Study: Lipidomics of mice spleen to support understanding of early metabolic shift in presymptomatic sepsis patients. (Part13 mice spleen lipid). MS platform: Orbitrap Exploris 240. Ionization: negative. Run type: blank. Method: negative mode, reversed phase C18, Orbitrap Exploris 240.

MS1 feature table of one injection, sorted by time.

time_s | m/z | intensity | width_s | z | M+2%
136 | 229.874 | 1.5e5 | 6 | - | -
136 | 502.138 | 1.5e5 | 5 | 1 | 68
136 | 711.072 | 1.2e5 | 3 | - | -
136 | 600.014 | 1.1e5 | 3 | - | -
137 | 210.950 | 6.1e5 | 7 | - | -
137 | 816.021 | 4.6e5 | 4 | 1 | 52
138 | 447.064 | 1.1e6 | 6 | 1 | 26
138 | 787.065 | 9.2e5 | 3 | 1 | 47
138 | 805.993 | 9.1e5 | 4 | 1 | 87
138 | 682.035 | 5.7e5 | 4 | 1 | 28
138 | 795.964 | 2.9e5 | 4 | 1 | 106
138 | 683.059 | 1.7e5 | 5 | 1 | 46
138 | 573.088 | 1.7e5 | 7 | 1 | 56
138 | 710.045 | 1.6e5 | 3 | 1 | -
138 | 700.020 | 1.5e5 | 3 | - | -
138 | 537.114 | 1.5e5 | 5 | 1 | 41
138 | 600.109 | 1.4e5 | 3 | - | -
138 | 701.982 | 1.4e5 | 3 | 1 | 48
138 | 257.819 | 1.3e5 | 5 | - | -
138 | 681.096 | 1.3e5 | 3 | - | -
138 | 701.021 | 1.1e5 | 3 | - | -
138 | 219.845 | 5.8e5 | 6 | - | -
138 | 661.978 | 5.3e5 | 3 | 1 | 94
138 | 221.842 | 3.8e5 | 6 | - | -
138 | 205.840 | 3.4e5 | 5 | - | -
138 | 215.868 | 3.1e5 | 8 | - | -
138 | 341.049 | 2.7e5 | 5 | - | -
138 | 217.865 | 2.1e5 | 7 | - | -
138 | 661.001 | 2.1e5 | 4 | - | -
138 | 665.972 | 2.0e5 | 3 | 1 | -
138 | 691.953 | 1.7e5 | 3 | 1 | 83
138 | 255.822 | 1.4e5 | 5 | - | -
138 | 261.892 | 1.4e5 | 5 | - | -
138 | 231.918 | 1.1e5 | 7 | - | -
139 | 207.837 | 3.4e5 | 5 | - | -
139 | 229.920 | 1.6e5 | 8 | - | -
139 | 209.834 | 1.1e5 | 5 | - | -
141 | 608.036 | 1.1e6 | 6 | 1 | -
141 | 591.137 | 5.7e5 | 5 | 1 | -
141 | 601.006 | 5.6e5 | 6 | 1 | -
141 | 621.092 | 4.4e5 | 5 | - | -
141 | 553.009 | 3.1e5 | 5 | - | -
141 | 1050.170 | 2.8e5 | 2 | - | -
141 | 604.043 | 2.2e5 | 6 | - | -
142 | 583.985 | 1.1e6 | 5 | 1 | -
142 | 1012.126 | 1.0e6 | 5 | 1 | 101
142 | 594.014 | 8.0e5 | 7 | 1 | -
142 | 417.071 | 7.5e5 | 5 | - | -
142 | 203.074 | 7.2e5 | 3 | - | -
142 | 544.039 | 7.1e5 | 4 | 1 | -
142 | 645.991 | 6.8e5 | 6 | 1 | 69
142 | 645.072 | 5.7e5 | 5 | 1 | -
142 | 371.066 | 4.8e5 | 3 | - | -
142 | 656.020 | 4.2e5 | 5 | - | -
142 | 561.040 | 3.1e5 | 4 | - | -
142 | 546.132 | 2.7e5 | 5 | - | -
142 | 562.041 | 2.6e5 | 3 | - | -
142 | 628.068 | 2.5e5 | 5 | - | -
142 | 1052.160 | 2.4e5 | 6 | - | -
142 | 570.847 | 2.4e5 | 11 | - | -
142 | 533.117 | 1.1e6 | 4 | 1 | 23
142 | 947.196 | 7.8e5 | 3 | 1 | 52
142 | 201.071 | 4.1e5 | 3 | - | -
142 | 418.072 | 3.8e5 | 5 | - | -
142 | 627.067 | 3.7e5 | 5 | - | -
142 | 593.097 | 3.4e5 | 5 | - | -
142 | 227.495 | 3.3e5 | 4 | - | -
142 | 610.062 | 3.3e5 | 5 | 1 | 82
142 | 974.154 | 3.1e5 | 4 | - | -
143 | 551.011 | 6.3e5 | 5 | 1 | -
143 | 619.015 | 5.1e5 | 7 | 1 | -
143 | 975.154 | 3.9e5 | 3 | - | -
143 | 551.147 | 3.4e5 | 4 | - | -
143 | 1051.168 | 1.8e5 | 6 | - | -
144 | 663.996 | 3.9e5 | 9 | - | -
144 | 1017.124 | 2.5e5 | 3 | - | -
145 | 1022.155 | 5.9e5 | 3 | 1 | 81
145 | 567.088 | 3.3e5 | 4 | - | -
146 | 621.957 | 1.2e6 | 8 | 1 | -
146 | 717.105 | 1.0e6 | 5 | 1 | 48
146 | 785.092 | 3.9e5 | 3 | 1 | -
146 | 707.076 | 3.4e5 | 4 | 1 | 68
146 | 637.142 | 2.6e5 | 4 | 1 | -
146 | 640.018 | 2.4e5 | 4 | - | -
146 | 666.096 | 2.2e5 | 3 | 1 | 36
146 | 711.072 | 1.9e5 | 3 | - | -
146 | 656.989 | 1.8e5 | 3 | - | -
146 | 702.023 | 1.6e5 | 4 | - | -
146 | 1068.162 | 1.5e5 | 3 | - | -
146 | 683.966 | 1.5e5 | 4 | - | -
146 | 1088.145 | 1.2e5 | 4 | - | -
146 | 635.981 | 9.5e5 | 5 | 1 | 21
146 | 595.095 | 9.0e5 | 4 | 1 | 33
146 | 787.066 | 8.7e5 | 5 | 1 | 50
146 | 652.044 | 8.0e5 | 4 | 1 | 34
146 | 795.964 | 6.7e5 | 5 | 1 | 109
146 | 805.993 | 5.3e5 | 5 | 1 | 79
146 | 799.959 | 3.8e5 | 4 | - | -
146 | 656.067 | 3.3e5 | 4 | 1 | 86
146 | 1060.130 | 2.6e5 | 4 | 1 | -
